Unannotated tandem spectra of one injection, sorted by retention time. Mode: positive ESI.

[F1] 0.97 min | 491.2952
peak(111.1161, 20)
peak(157.1642, 30)
peak(319.1902, 18)
peak(362.2358, 59)
peak(415.2524, 13)
peak(432.3538, 34)
peak(457.3458, 43)
peak(473.4550, 23)
peak(474.4220, 100)
peak(475.2872, 90)

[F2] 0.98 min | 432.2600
peak(99.1098, 5)
peak(111.1111, 4)
peak(113.0443, 5)
peak(171.0945, 4)
peak(302.1160, 6)
peak(355.1576, 5)
peak(381.2331, 5)
peak(387.2083, 4)
peak(397.1876, 13)
peak(415.1394, 100)

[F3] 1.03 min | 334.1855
peak(97.1331, 32)
peak(99.0886, 15)
peak(101.0592, 22)
peak(115.0995, 22)
peak(157.2018, 16)
peak(169.1663, 30)
peak(171.2223, 38)
peak(299.1088, 21)
peak(316.1764, 33)
peak(317.2658, 100)

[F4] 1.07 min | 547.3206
peak(417.3464, 50)
peak(427.0887, 15)
peak(459.3309, 24)
peak(487.3329, 21)
peak(489.3080, 18)
peak(511.3708, 17)
peak(512.4127, 30)
peak(528.5308, 13)
peak(529.3593, 100)
peak(530.3049, 82)

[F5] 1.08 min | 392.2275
peak(99.0428, 32)
peak(113.0507, 27)
peak(115.0968, 14)
peak(157.1244, 20)
peak(169.1516, 14)
peak(329.2563, 16)
peak(356.3956, 14)
peak(357.1704, 37)
peak(374.3175, 72)
peak(375.2551, 100)

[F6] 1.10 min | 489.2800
peak(359.3137, 21)
peak(369.2564, 17)
peak(401.2781, 18)
peak(429.3111, 32)
peak(431.1732, 20)
peak(454.3254, 26)
peak(470.7381, 25)
peak(471.3704, 86)
peak(472.3434, 100)
peak(480.9266, 63)

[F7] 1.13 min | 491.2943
peak(113.0614, 22)
peak(123.1629, 19)
peak(157.0634, 34)
peak(248.2156, 16)
peak(362.3021, 58)
peak(432.4105, 25)
peak(457.2829, 41)
peak(473.3075, 17)
peak(474.3731, 66)
peak(475.2667, 100)

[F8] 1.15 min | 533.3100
peak(401.0605, 19)
peak(403.2027, 27)
peak(413.2287, 16)
peak(445.2805, 23)
peak(473.3370, 23)
peak(475.1705, 25)
peak(498.3573, 25)
peak(515.2740, 100)
peak(516.2668, 69)
peak(524.7418, 79)

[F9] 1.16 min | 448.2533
peak(99.0290, 15)
peak(113.0611, 16)
peak(115.0240, 20)
peak(123.1651, 20)
peak(157.0886, 16)
peak(169.0520, 32)
peak(318.2244, 40)
peak(413.2139, 31)
peak(430.3303, 30)
peak(431.2353, 100)

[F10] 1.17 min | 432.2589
peak(313.0672, 9)
peak(320.9748, 7)
peak(345.1947, 9)
peak(373.3094, 8)
peak(375.2632, 10)
peak(387.2131, 10)
peak(397.4485, 6)
peak(398.2930, 14)
peak(415.2394, 56)
peak(416.2366, 100)

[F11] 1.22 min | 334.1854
peak(97.1201, 28)
peak(99.0534, 18)
peak(101.1237, 32)
peak(113.0486, 22)
peak(169.1524, 26)
peak(171.1419, 25)
peak(215.1538, 16)
peak(298.9884, 22)
peak(316.2265, 38)
peak(317.1365, 100)

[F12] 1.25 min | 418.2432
peak(331.1535, 10)
peak(342.0956, 11)
peak(359.2873, 19)
peak(361.3332, 9)
peak(373.3673, 15)
peak(375.3018, 11)
peak(383.2784, 14)
peak(384.2506, 15)
peak(401.3288, 100)
peak(402.2727, 50)

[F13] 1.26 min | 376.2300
peak(97.0367, 13)
peak(99.0449, 33)
peak(111.0722, 8)
peak(113.1453, 11)
peak(141.1667, 8)
peak(157.0322, 53)
peak(299.1223, 8)
peak(341.1260, 39)
peak(358.3266, 20)
peak(359.2174, 100)

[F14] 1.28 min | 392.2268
peak(99.0601, 23)
peak(113.0639, 22)
peak(115.0548, 18)
peak(149.0421, 10)
peak(157.0919, 31)
peak(262.1969, 10)
peak(357.2873, 31)
peak(373.3273, 14)
peak(374.2491, 55)
peak(375.2139, 100)

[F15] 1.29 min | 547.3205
peak(417.2203, 56)
peak(427.2074, 21)
peak(459.4082, 27)
peak(471.3479, 19)
peak(487.2742, 30)
peak(489.2948, 29)
peak(511.7495, 19)
peak(512.4933, 30)
peak(529.3815, 100)
peak(530.2769, 91)

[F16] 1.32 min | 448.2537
peak(97.0432, 13)
peak(109.1283, 12)
peak(115.0647, 15)
peak(123.1401, 14)
peak(169.0878, 31)
peak(318.2748, 33)
peak(371.1986, 13)
peak(413.3403, 34)
peak(430.3990, 31)
peak(431.2445, 100)

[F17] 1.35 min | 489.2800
peak(359.2164, 13)
peak(391.2227, 13)
peak(401.2094, 15)
peak(429.1850, 24)
peak(443.3572, 12)
peak(453.3392, 17)
peak(454.2692, 18)
peak(471.2521, 100)
peak(472.2588, 59)
peak(480.8930, 80)

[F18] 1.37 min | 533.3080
peak(403.2129, 17)
peak(445.2235, 9)
peak(473.3679, 12)
peak(475.2734, 11)
peak(498.2146, 16)
peak(514.6696, 9)
peak(515.3422, 45)
peak(516.2162, 34)
peak(524.8534, 40)
peak(533.3142, 100)

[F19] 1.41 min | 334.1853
peak(99.1269, 21)
peak(101.0829, 32)
peak(109.1313, 15)
peak(157.1432, 24)
peak(167.0659, 15)
peak(169.1846, 35)
peak(171.1068, 22)
peak(215.2277, 15)
peak(299.2506, 22)
peak(317.3158, 100)

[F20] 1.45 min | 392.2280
peak(99.0014, 23)
peak(111.0775, 13)
peak(113.0089, 26)
peak(115.0194, 18)
peak(123.0581, 13)
peak(157.0983, 32)
peak(341.2828, 13)
peak(357.2251, 34)
peak(374.2745, 57)
peak(375.1769, 100)

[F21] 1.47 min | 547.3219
peak(327.1365, 11)
peak(417.2693, 34)
peak(427.1740, 12)
peak(459.2077, 14)
peak(487.3305, 21)
peak(489.2758, 14)
peak(511.3658, 14)
peak(512.3703, 27)
peak(529.2603, 100)
peak(530.2677, 65)

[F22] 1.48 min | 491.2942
peak(111.0854, 15)
peak(113.0621, 20)
peak(123.1353, 24)
peak(157.0505, 19)
peak(362.3040, 45)
peak(415.2660, 13)
peak(432.3218, 34)
peak(457.2474, 44)
peak(474.2464, 100)
peak(475.2664, 95)

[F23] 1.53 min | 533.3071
peak(403.2103, 36)
peak(413.2876, 13)
peak(473.3152, 22)
peak(475.3611, 25)
peak(489.2758, 13)
peak(497.2976, 13)
peak(498.3624, 24)
peak(515.2123, 100)
peak(516.3014, 67)
peak(524.7974, 81)

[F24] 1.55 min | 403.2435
peak(271.1555, 13)
peak(273.1384, 13)
peak(283.2681, 23)
peak(329.2827, 19)
peak(343.2349, 20)
peak(357.2501, 13)
peak(367.3468, 18)
peak(384.4180, 14)
peak(385.2724, 100)
peak(386.1975, 75)

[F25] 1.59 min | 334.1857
peak(97.1187, 36)
peak(109.1097, 23)
peak(113.1156, 31)
peak(115.0335, 25)
peak(157.1756, 17)
peak(169.0954, 25)
peak(171.1866, 32)
peak(299.2842, 20)
peak(316.2849, 45)
peak(317.1832, 100)

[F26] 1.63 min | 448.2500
peak(97.0659, 14)
peak(99.0645, 18)
peak(112.9879, 14)
peak(115.0757, 15)
peak(169.0972, 27)
peak(318.2189, 34)
peak(371.2655, 16)
peak(413.2343, 26)
peak(430.3718, 28)
peak(431.2287, 100)

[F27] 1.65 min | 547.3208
peak(417.3164, 34)
peak(427.2758, 14)
peak(459.3625, 17)
peak(487.2856, 14)
peak(489.2934, 15)
peak(512.2806, 23)
peak(528.5174, 14)
peak(529.4114, 75)
peak(530.3321, 47)
peak(547.3171, 100)

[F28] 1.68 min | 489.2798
peak(359.2289, 15)
peak(401.3682, 10)
peak(429.2774, 10)
peak(431.2174, 7)
peak(453.3749, 8)
peak(454.2543, 10)
peak(471.3242, 50)
peak(472.2853, 44)
peak(480.8028, 34)
peak(489.2865, 100)

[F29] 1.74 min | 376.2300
peak(97.0502, 11)
peak(99.0139, 33)
peak(113.0920, 12)
peak(115.1110, 10)
peak(123.0003, 9)
peak(157.0646, 49)
peak(331.2320, 8)
peak(341.1884, 44)
peak(358.3824, 21)
peak(359.1564, 100)

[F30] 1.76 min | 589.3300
peak(459.3352, 72)
peak(469.3728, 22)
peak(489.2452, 18)
peak(491.1126, 23)
peak(501.3812, 30)
peak(529.2778, 22)
peak(531.3051, 37)
peak(554.4598, 32)
peak(571.3304, 100)
peak(572.4407, 54)

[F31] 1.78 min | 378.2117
peak(97.0558, 50)
peak(99.0338, 64)
peak(111.1509, 30)
peak(115.1439, 59)
peak(123.1474, 29)
peak(141.0891, 27)
peak(157.0327, 53)
peak(248.0921, 45)
peak(360.2348, 84)
peak(361.2150, 100)

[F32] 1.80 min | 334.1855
peak(97.0240, 29)
peak(101.0788, 22)
peak(109.1193, 15)
peak(113.0965, 26)
peak(115.1405, 18)
peak(169.0693, 17)
peak(171.0629, 27)
peak(299.2502, 16)
peak(316.2025, 47)
peak(317.1104, 100)

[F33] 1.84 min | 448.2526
peak(97.0637, 14)
peak(113.0516, 13)
peak(115.1360, 16)
peak(157.1395, 14)
peak(169.0797, 25)
peak(318.2220, 37)
peak(371.2044, 14)
peak(413.2186, 24)
peak(430.3548, 19)
peak(431.2316, 100)

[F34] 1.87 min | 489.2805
peak(359.3096, 23)
peak(369.2116, 23)
peak(401.2330, 18)
peak(429.2093, 27)
peak(445.3896, 14)
peak(454.3177, 20)
peak(470.6970, 29)
peak(471.4123, 89)
peak(472.2682, 100)
peak(480.8518, 96)

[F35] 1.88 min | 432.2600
peak(99.0748, 5)
peak(113.0616, 6)
peak(123.1135, 5)
peak(302.2092, 7)
peak(355.2454, 5)
peak(381.2801, 5)
peak(387.1074, 5)
peak(397.1935, 13)
peak(414.2152, 11)
peak(415.2484, 100)

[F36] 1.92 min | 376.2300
peak(97.1252, 11)
peak(99.0439, 39)
peak(113.1214, 8)
peak(115.1105, 8)
peak(123.1360, 8)
peak(157.0907, 58)
peak(169.1074, 10)
peak(331.1539, 8)
peak(341.1830, 38)
peak(359.3087, 100)

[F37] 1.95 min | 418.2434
peak(123.0358, 11)
peak(213.1239, 7)
peak(275.2328, 10)
peak(359.2326, 17)
peak(361.2626, 14)
peak(373.2692, 16)
peak(383.2587, 16)
peak(384.2670, 8)
peak(401.2571, 100)
peak(402.2502, 56)

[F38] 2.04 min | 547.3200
peak(417.3580, 49)
peak(427.2010, 18)
peak(459.2671, 25)
peak(486.9695, 24)
peak(489.3521, 15)
peak(503.3144, 21)
peak(512.4078, 28)
peak(528.6155, 28)
peak(529.4187, 100)
peak(530.3400, 67)

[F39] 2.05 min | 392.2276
peak(97.0714, 16)
peak(99.0396, 29)
peak(113.0394, 20)
peak(115.1223, 20)
peak(157.0233, 16)
peak(329.3286, 13)
peak(356.3423, 13)
peak(357.1945, 30)
peak(374.2951, 66)
peak(375.1256, 100)

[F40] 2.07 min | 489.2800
peak(329.2065, 11)
peak(359.2619, 20)
peak(401.3366, 16)
peak(429.3207, 14)
peak(431.1475, 21)
peak(443.4403, 15)
peak(454.4248, 14)
peak(471.2186, 100)
peak(472.2433, 82)
peak(480.7447, 58)

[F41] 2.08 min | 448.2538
peak(99.0367, 15)
peak(115.0564, 14)
peak(123.0282, 16)
peak(157.1471, 19)
peak(169.1169, 23)
peak(318.1667, 37)
peak(413.2290, 29)
peak(430.3236, 41)
peak(431.2076, 100)
peak(448.2554, 37)

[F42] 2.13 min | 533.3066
peak(403.2462, 34)
peak(413.2176, 21)
peak(445.2957, 22)
peak(473.2708, 29)
peak(475.3863, 25)
peak(489.4479, 14)
peak(498.3528, 32)
peak(515.2812, 100)
peak(516.3655, 75)
peak(524.9123, 79)

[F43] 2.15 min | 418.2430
peak(299.0522, 15)
peak(345.2692, 10)
peak(359.2052, 22)
peak(373.2286, 12)
peak(375.2182, 10)
peak(383.4250, 11)
peak(384.2880, 9)
peak(400.6627, 12)
peak(401.2918, 100)
peak(402.2173, 54)

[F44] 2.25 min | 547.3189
peak(417.2571, 34)
peak(427.1767, 16)
peak(459.3028, 14)
peak(489.2563, 16)
peak(511.4412, 14)
peak(512.2922, 29)
peak(529.2216, 82)
peak(530.2690, 61)
peak(538.6963, 15)
peak(547.3209, 100)

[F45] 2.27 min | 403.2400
peak(255.1126, 12)
peak(271.1338, 14)
peak(283.2437, 25)
peak(329.1508, 16)
peak(343.1575, 13)
peak(357.2722, 13)
peak(358.2392, 13)
peak(368.1967, 13)
peak(385.3261, 100)
peak(386.2393, 72)

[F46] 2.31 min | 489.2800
peak(369.1425, 17)
peak(401.3332, 18)
peak(429.2567, 19)
peak(443.2827, 14)
peak(453.2810, 15)
peak(454.2599, 16)
peak(471.2704, 100)
peak(472.3092, 70)
peak(477.8990, 19)
peak(480.8682, 78)

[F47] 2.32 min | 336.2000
peak(101.1100, 7)
peak(111.1386, 7)
peak(115.1182, 8)
peak(123.1078, 6)
peak(276.1887, 6)
peak(278.2277, 10)
peak(289.9885, 11)
peak(300.1746, 8)
peak(318.1853, 100)
peak(319.0886, 29)

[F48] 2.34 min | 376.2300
peak(97.0965, 10)
peak(99.0644, 37)
peak(113.0546, 10)
peak(115.0260, 8)
peak(123.1036, 9)
peak(157.0561, 57)
peak(169.1264, 8)
peak(331.2536, 7)
peak(341.1266, 44)
peak(359.2100, 100)

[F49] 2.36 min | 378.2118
peak(97.0549, 44)
peak(99.0140, 54)
peak(111.1080, 28)
peak(113.0668, 23)
peak(115.0703, 43)
peak(141.1427, 26)
peak(157.1600, 44)
peak(248.1158, 43)
peak(360.1111, 100)
peak(361.1563, 92)

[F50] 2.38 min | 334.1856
peak(97.0918, 28)
peak(101.1235, 26)
peak(113.1304, 22)
peak(115.0808, 21)
peak(157.1063, 18)
peak(169.1578, 29)
peak(171.0875, 30)
peak(299.1502, 17)
peak(316.3883, 69)
peak(317.2727, 100)

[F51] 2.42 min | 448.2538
peak(97.0466, 14)
peak(99.0371, 16)
peak(115.0379, 17)
peak(123.0968, 14)
peak(157.0591, 14)
peak(169.1003, 28)
peak(318.2264, 36)
peak(413.1788, 29)
peak(430.3475, 41)
peak(431.2296, 100)

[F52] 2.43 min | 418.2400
peak(97.1199, 6)
peak(99.0388, 15)
peak(113.0490, 8)
peak(123.0999, 10)
peak(157.0995, 12)
peak(341.2790, 13)
peak(358.2643, 7)
peak(383.2239, 20)
peak(400.3531, 26)
peak(401.2222, 100)

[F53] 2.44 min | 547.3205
peak(417.2908, 22)
peak(485.4711, 10)
peak(487.2897, 18)
peak(489.3971, 9)
peak(501.4909, 11)
peak(503.3995, 13)
peak(511.4572, 11)
peak(512.3629, 26)
peak(529.3110, 100)
peak(530.3984, 51)

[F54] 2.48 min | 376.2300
peak(97.0951, 12)
peak(99.0461, 40)
peak(111.1131, 9)
peak(115.0470, 8)
peak(141.1299, 8)
peak(157.0935, 55)
peak(169.1908, 8)
peak(341.1689, 34)
peak(358.3343, 28)
peak(359.1853, 100)

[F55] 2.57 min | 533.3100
peak(255.1662, 18)
peak(403.2215, 55)
peak(445.3517, 20)
peak(473.3193, 41)
peak(475.2953, 46)
peak(497.5009, 16)
peak(498.4027, 34)
peak(515.3285, 100)
peak(516.4214, 65)
peak(524.8446, 92)

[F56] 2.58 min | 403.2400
peak(271.0762, 25)
peak(283.2234, 32)
peak(329.2366, 29)
peak(339.3450, 13)
peak(343.2106, 15)
peak(345.2177, 12)
peak(357.3131, 17)
peak(367.1404, 30)
peak(385.2688, 100)
peak(386.2025, 95)

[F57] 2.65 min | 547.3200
peak(357.2091, 25)
peak(417.2509, 66)
peak(459.2942, 32)
peak(487.2244, 34)
peak(489.3256, 19)
peak(503.2792, 19)
peak(512.3934, 35)
peak(528.8074, 42)
peak(529.4587, 100)
peak(530.4058, 78)

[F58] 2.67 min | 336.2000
peak(111.0790, 30)
peak(123.0801, 44)
peak(139.9198, 27)
peak(164.1076, 33)
peak(185.1178, 40)
peak(217.1434, 36)
peak(222.1498, 39)
peak(248.2054, 31)
peak(318.1694, 26)
peak(318.2112, 100)

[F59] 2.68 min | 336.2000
peak(99.0571, 10)
peak(115.1476, 12)
peak(217.1692, 10)
peak(237.2010, 8)
peak(247.2648, 8)
peak(248.2608, 14)
peak(276.2511, 12)
peak(304.2154, 9)
peak(318.1793, 100)
peak(319.2733, 49)

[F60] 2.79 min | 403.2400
peak(197.1056, 21)
peak(255.1925, 20)
peak(271.2061, 30)
peak(283.2484, 26)
peak(315.2211, 22)
peak(329.1642, 29)
peak(357.2575, 21)
peak(359.2613, 25)
peak(385.2174, 100)
peak(386.2551, 87)

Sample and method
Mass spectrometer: LTQ Velos ETD
Study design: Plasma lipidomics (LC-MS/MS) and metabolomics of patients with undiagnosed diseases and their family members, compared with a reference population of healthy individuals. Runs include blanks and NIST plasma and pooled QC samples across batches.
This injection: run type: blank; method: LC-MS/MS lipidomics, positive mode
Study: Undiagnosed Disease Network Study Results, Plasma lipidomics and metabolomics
